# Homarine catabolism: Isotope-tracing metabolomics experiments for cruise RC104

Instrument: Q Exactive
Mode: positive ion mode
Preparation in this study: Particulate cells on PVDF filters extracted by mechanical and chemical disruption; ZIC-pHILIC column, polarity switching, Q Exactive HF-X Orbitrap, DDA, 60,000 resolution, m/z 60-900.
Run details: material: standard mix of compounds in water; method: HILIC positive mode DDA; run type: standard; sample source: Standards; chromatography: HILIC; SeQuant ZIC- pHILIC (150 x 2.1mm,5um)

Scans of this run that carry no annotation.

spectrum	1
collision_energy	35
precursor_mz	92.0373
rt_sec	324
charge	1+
# MZ,Rel. Int.
52.0190,10000
92.0375,2288
65.0268,1833
73.9139,1044
66.0219,941
77.0570,912

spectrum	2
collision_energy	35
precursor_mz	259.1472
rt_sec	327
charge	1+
# MZ,Rel. Int.
218.9056,10000
217.1585,5452
231.1744,4548
57.0705,3423
189.1634,2502
199.1474,2494
173.1326,2408
213.1633,2405
70.0514,1970
225.2064,1812
174.8194,1754
257.2877,1722
59.9519,1715
157.8000,1667
83.0431,1658
72.0779,1540
73.8857,1529

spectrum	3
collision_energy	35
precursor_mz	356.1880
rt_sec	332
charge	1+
# MZ,Rel. Int.
236.0749,10000
93.0998,8210
214.7907,8091

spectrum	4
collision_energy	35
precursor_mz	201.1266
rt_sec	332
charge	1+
# MZ,Rel. Int.
184.1811,10000
201.1276,9980
58.0659,9932
132.8671,4758
141.0915,4463

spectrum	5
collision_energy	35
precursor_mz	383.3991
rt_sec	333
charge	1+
# MZ,Rel. Int.
193.1332,10000
234.0770,6772
217.9337,4724
313.1761,4182
217.9198,3943
144.9932,3499
196.1696,2161
165.1387,2003
251.9893,1847
244.1116,1829
371.2240,1589
89.1146,1528
301.9982,1486
145.0280,1453
338.2452,1449
128.0056,1448
83.9501,1439
257.2564,1411

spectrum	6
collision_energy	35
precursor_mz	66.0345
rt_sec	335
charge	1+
# MZ,Rel. Int.
66.0345,10000
52.8164,243
61.2912,243
58.9371,242
52.6363,239
59.6890,235
57.6329,229
60.8933,218

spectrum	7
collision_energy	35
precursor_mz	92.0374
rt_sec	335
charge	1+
# MZ,Rel. Int.
52.0190,10000
92.0373,2783
65.0266,1541
67.9542,850
70.9306,805
62.9082,750

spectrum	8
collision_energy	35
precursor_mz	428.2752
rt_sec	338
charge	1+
# MZ,Rel. Int.
325.3292,10000
227.0473,4431
275.0562,4001
343.0423,3857
334.7365,3682
83.8652,3516
307.0853,3264
276.9925,3210
414.1605,3181
256.0559,3176
79.9802,3108
272.3277,2976
58.9020,2798

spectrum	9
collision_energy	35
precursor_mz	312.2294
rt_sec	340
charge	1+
# MZ,Rel. Int.
98.9847,10000
216.0430,8276
216.0299,3765
285.9625,1482
61.0070,1403
102.9135,1292
268.2766,1281
248.2931,1278
68.9217,1193

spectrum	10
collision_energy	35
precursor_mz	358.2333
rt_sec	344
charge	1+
# MZ,Rel. Int.
313.1753,10000
128.9535,5884
155.8097,2871
239.1392,2810
285.8227,2627
320.6688,2527
157.9650,2440
320.9217,2418
64.9027,2411
112.9252,2379
313.7442,2325
110.8579,2260
67.9262,2220
85.9808,2153
228.8662,2139
75.0871,2032

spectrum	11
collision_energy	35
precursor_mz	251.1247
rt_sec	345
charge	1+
# MZ,Rel. Int.
126.0663,10000
218.8203,1609
241.9879,1405
210.0055,400
191.1543,388
153.0695,311

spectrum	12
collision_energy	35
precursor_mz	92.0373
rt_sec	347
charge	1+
# MZ,Rel. Int.
52.0190,10000
92.0372,2300
65.0267,2255
73.9247,953
73.9224,878
73.9334,771
73.8983,759

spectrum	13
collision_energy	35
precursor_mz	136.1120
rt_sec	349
# MZ,Rel. Int.
136.1120,10000
121.0887,247

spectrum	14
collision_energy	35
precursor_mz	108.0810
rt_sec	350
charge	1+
# MZ,Rel. Int.
108.0811,10000
81.0453,936
73.0773,93
73.0344,91
73.0317,79

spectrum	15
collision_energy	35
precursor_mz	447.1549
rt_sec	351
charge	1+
# MZ,Rel. Int.
190.0142,10000
235.0725,2637
211.9961,2295
148.0036,1569
409.3485,890
125.0561,818
384.2333,801
77.9349,783

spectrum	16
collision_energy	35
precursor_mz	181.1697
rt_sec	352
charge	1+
# MZ,Rel. Int.
181.1699,10000
140.9908,2421
62.9824,949
79.9192,735
94.1167,731
98.1152,693
56.0079,690
85.9713,677
95.0856,636
57.8997,590

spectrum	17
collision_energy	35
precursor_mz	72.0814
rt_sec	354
# MZ,Rel. Int.
72.0815,10000
55.0550,2385
57.0581,752
56.0503,83
53.0393,82

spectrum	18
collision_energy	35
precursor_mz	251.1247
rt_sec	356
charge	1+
# MZ,Rel. Int.
126.0663,10000

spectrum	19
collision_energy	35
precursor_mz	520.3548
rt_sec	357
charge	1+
# MZ,Rel. Int.
363.1705,10000
219.8324,8105
251.0465,6909
419.2333,5698
475.2975,5557
307.1088,4529
79.8945,2512
326.8676,2294
416.4908,2233
418.7661,2214
355.8622,1964
244.2575,1936

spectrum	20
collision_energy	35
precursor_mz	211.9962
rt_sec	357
# MZ,Rel. Int.
90.0919,10000
123.0113,7753
211.9965,7189
72.0815,4869
168.0690,3961
59.0500,851
58.0660,812

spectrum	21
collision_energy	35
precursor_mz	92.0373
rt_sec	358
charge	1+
# MZ,Rel. Int.
52.0189,10000
65.0266,1967
66.0219,1740
92.0374,1720
73.9019,941

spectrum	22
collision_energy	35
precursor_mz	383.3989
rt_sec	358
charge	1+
# MZ,Rel. Int.
193.1333,10000
313.1756,4082
244.1118,3823
145.0863,1912
185.0376,1863
222.1437,1826
98.1321,1738
123.8592,1664
162.0845,1638
87.9124,1608
112.1141,1569
72.9860,1516

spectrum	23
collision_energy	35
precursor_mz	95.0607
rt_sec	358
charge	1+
# MZ,Rel. Int.
95.0608,10000
54.0346,1803
72.0285,1525
67.0550,995
53.9982,857
68.0502,651

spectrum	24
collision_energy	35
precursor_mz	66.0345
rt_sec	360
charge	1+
# MZ,Rel. Int.
66.0346,10000
53.4010,244
62.1444,221

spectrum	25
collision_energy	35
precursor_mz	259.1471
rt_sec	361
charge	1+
# MZ,Rel. Int.
217.1588,10000
231.1740,6620
213.1643,6251
175.1119,5593
173.1327,4846
189.1274,4682
133.1012,4645
189.1638,3731
73.0089,3520
73.1004,3372
194.8121,3347
229.2495,3264
213.8930,3025
73.0383,3019
171.1493,3012
222.2286,2972
73.0982,2871
217.0335,2791

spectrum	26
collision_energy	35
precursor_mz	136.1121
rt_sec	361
# MZ,Rel. Int.
136.1121,10000
121.0889,198

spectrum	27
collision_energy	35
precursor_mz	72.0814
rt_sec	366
# MZ,Rel. Int.
72.0814,10000
55.0550,2067
57.0580,699
56.0502,99
53.0393,76

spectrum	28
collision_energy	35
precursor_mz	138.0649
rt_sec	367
# MZ,Rel. Int.
96.0449,10000
94.0656,7454
124.0395,4574

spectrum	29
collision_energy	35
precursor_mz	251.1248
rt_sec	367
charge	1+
# MZ,Rel. Int.
126.0663,10000

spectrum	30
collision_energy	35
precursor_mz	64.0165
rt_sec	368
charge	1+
# MZ,Rel. Int.
64.0190,10000
62.9840,4968

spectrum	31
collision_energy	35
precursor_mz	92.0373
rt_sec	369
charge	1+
# MZ,Rel. Int.
52.0190,10000
65.0266,1897
66.0219,1241
92.0374,1138
73.9784,1000
73.9007,814

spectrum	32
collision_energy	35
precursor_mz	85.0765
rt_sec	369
# MZ,Rel. Int.
85.0766,10000
58.0659,2209
68.0502,827
73.0587,81
64.9493,78

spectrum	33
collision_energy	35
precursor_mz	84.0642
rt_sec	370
# MZ,Rel. Int.
84.0642,10000
81.0293,2283
63.9447,2231

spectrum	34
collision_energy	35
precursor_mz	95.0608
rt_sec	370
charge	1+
# MZ,Rel. Int.
95.0608,10000
67.0549,1345
72.0286,1273
54.0346,1241
68.0501,1144
53.9982,995
70.0524,503
73.0915,445
75.9671,424

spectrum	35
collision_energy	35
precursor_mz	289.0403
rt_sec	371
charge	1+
# MZ,Rel. Int.
87.9775,10000
289.0404,4595
264.0455,724
219.1471,453

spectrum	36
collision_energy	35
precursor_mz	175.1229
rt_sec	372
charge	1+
# MZ,Rel. Int.
175.1231,10000
160.0994,338
146.0836,295
79.8898,211
79.9513,208
147.1166,192
101.1029,187
52.0280,183

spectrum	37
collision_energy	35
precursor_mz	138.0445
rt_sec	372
# MZ,Rel. Int.
96.0449,10000
94.0657,6376
124.0395,4080
78.0345,649

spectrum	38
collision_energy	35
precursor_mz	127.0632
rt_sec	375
# MZ,Rel. Int.
127.0635,10000
110.0433,2535
84.0643,1296
109.0593,1118
83.0609,319

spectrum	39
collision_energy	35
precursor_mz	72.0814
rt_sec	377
# MZ,Rel. Int.
72.0814,10000
55.0550,2135
57.0581,755

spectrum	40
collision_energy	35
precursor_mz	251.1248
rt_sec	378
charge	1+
# MZ,Rel. Int.
126.0663,10000

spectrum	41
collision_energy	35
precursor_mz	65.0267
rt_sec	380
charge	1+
# MZ,Rel. Int.
65.0267,10000
55.8454,4165
58.2535,3958
61.4132,3533

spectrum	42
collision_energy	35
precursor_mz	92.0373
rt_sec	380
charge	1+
# MZ,Rel. Int.
52.0190,10000
92.0373,1324
65.0267,1046
87.9040,859

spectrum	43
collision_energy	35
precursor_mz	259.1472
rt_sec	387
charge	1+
# MZ,Rel. Int.
217.1583,10000
231.1743,5651
189.1640,5407
203.1066,4975
237.2697,4656
161.0962,4041
159.9682,3925
171.1171,3810
69.0706,3595
215.1403,3321
57.9995,2870
52.9436,2719

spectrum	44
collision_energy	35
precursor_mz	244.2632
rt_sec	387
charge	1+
# MZ,Rel. Int.
244.2634,10000
226.1805,1611
57.0706,1610
226.1073,1604
198.1126,1554
227.1837,1521
131.0856,1108
62.0608,1085
216.1382,1053
173.1328,903
91.0547,792
85.1018,786
69.0706,750
174.0917,580
117.0700,564
224.0257,547
51.9166,542

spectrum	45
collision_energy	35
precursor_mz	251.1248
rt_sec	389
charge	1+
# MZ,Rel. Int.
126.0663,10000

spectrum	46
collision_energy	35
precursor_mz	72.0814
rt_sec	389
# MZ,Rel. Int.
72.0815,10000
55.0550,2129
57.0581,701
53.0393,78
56.0502,71

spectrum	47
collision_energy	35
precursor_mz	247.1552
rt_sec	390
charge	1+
# MZ,Rel. Int.
223.9897,10000
126.0664,7078
104.9166,6883
154.0187,6016
154.0092,5885

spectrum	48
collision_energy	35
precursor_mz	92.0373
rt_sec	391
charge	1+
# MZ,Rel. Int.
52.0190,10000
65.0268,1697
92.0374,1120
84.1112,810
66.0220,727
82.0237,706
85.0822,693
77.0870,651

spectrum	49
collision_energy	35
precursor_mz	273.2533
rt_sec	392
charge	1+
# MZ,Rel. Int.
148.0481,10000
216.0256,9609
188.0273,1331
101.9216,1143
63.9299,1100
59.9331,1058
62.9824,960

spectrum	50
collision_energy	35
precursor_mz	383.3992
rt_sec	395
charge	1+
# MZ,Rel. Int.
193.1337,10000
128.9538,4165
313.1760,3486
226.9984,1714
365.2064,1604
181.9684,1556
145.0862,1501
143.9402,1466
216.7559,1434
349.0663,1389
181.0939,1324
288.8790,1268
101.9499,1168
58.0089,1155
87.8935,1141

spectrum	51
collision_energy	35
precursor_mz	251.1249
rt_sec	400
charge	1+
# MZ,Rel. Int.
126.0663,10000
144.9275,326

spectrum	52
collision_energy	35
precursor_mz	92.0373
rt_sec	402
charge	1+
# MZ,Rel. Int.
52.0190,10000
65.0267,2115
92.0375,1211
73.9249,984
68.0732,812
60.9845,808
73.9115,759
74.0907,723
73.9837,714
73.8823,679

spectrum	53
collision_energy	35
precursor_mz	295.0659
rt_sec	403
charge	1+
# MZ,Rel. Int.
159.0277,10000
128.9538,1285
199.0774,554
135.1682,547
78.0647,529
70.0354,508
100.8576,493
191.9431,483
155.1795,461
69.0534,441

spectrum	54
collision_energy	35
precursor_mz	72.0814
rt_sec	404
# MZ,Rel. Int.
72.0815,10000
55.0550,2158
57.0581,873
56.0502,75
53.0394,67

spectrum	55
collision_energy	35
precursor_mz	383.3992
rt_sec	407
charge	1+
# MZ,Rel. Int.
193.1337,10000
128.9536,6167
313.1754,5859
365.2087,3386
381.0452,2744
91.9350,2494
167.1950,2418
272.8349,2140
131.0437,2106
73.9618,1663

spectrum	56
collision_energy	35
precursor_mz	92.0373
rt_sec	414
# MZ,Rel. Int.
52.0190,10000
65.0267,3281
92.0373,1566
80.0804,677

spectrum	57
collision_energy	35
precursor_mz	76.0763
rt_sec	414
# MZ,Rel. Int.
58.0659,10000
59.0737,9634
76.0764,7007

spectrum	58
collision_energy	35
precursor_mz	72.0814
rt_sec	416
# MZ,Rel. Int.
72.0815,10000
55.0550,2009
57.0581,754
56.0503,87

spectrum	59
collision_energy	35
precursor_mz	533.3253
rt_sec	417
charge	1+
# MZ,Rel. Int.
59.0611,10000
476.3897,4158
301.9783,4131
71.0747,4021
76.0006,3774
79.9815,3748

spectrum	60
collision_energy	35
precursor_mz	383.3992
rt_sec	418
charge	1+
# MZ,Rel. Int.
193.1333,10000
128.9535,8345
313.1749,4763
365.2066,3020
154.1247,2742
301.8813,2700
80.0920,2693
232.7524,2401
269.1275,2211
65.0362,2092

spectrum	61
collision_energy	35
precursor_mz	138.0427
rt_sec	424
# MZ,Rel. Int.
138.0430,10000
120.0388,805
111.0385,774
95.0437,519
96.0450,307
120.0326,239
110.0353,237
111.0322,204

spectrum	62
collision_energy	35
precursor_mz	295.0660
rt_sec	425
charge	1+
# MZ,Rel. Int.
159.0278,10000
128.9536,552
221.2451,342
221.2572,308

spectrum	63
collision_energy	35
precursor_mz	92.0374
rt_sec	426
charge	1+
# MZ,Rel. Int.
52.0190,10000
65.0268,2283
92.0375,1904
67.8838,794
64.0782,709

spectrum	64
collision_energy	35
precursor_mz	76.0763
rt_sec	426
# MZ,Rel. Int.
59.0737,10000
58.0659,9492
76.0764,6914

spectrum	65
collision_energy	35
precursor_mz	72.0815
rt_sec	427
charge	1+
# MZ,Rel. Int.
72.0815,10000
55.0550,2147
57.0581,703
56.0502,82

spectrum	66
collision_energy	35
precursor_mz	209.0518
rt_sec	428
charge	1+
# MZ,Rel. Int.
163.0199,10000
145.0095,9917
128.9536,2969
123.9408,2472
81.0704,1996
161.8269,1969
77.0808,1958
189.1441,1896
61.8887,1809
164.0161,1763
83.0671,1732
54.0490,1694
130.8914,1694
153.1103,1670

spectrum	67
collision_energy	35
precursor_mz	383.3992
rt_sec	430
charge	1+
# MZ,Rel. Int.
193.1335,10000
128.9537,8931
313.1763,3711
302.0009,3630
64.9067,2568
122.0069,2507
364.8669,2505
145.0857,2455
204.7975,2416
74.9108,2389
285.2884,2277
247.0226,2201
51.9581,2161
104.8979,2147

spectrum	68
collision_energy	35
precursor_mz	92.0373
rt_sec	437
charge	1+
# MZ,Rel. Int.
52.0190,10000
92.0372,1824
65.0267,1537
80.3214,1077
86.8482,1006
59.4048,999
64.4193,922
66.2274,910
67.7082,891

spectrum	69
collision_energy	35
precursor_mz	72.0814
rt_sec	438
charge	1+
# MZ,Rel. Int.
72.0814,10000
55.0550,2291
57.0581,809
56.0502,72

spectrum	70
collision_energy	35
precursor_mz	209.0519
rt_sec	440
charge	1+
# MZ,Rel. Int.
163.0199,10000
145.0095,9306
168.0253,3054
153.1104,1829

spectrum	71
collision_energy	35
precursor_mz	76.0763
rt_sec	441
# MZ,Rel. Int.
59.0737,10000
58.0659,9453
76.0764,6973

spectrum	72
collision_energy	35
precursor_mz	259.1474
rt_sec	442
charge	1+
# MZ,Rel. Int.
215.1628,10000
217.1588,2744
231.1743,2340
213.1644,1633
189.1636,1143
205.1972,1122
160.9016,961
203.8335,952
185.2068,925
64.8848,867
118.0596,858
149.8896,840
141.8422,837

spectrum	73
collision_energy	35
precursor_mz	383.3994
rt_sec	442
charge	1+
# MZ,Rel. Int.
193.1336,10000
128.9536,3347
248.0095,2448
144.9273,1852
272.8835,1775
283.9817,1759
313.1754,1748
337.9778,1741
265.3312,1599
87.1173,1592
114.9748,1580

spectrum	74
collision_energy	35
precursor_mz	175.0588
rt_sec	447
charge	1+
# MZ,Rel. Int.
134.0327,10000
160.0999,1346
170.0411,1108
119.0859,1007
152.0635,777
125.0952,751
134.1345,730
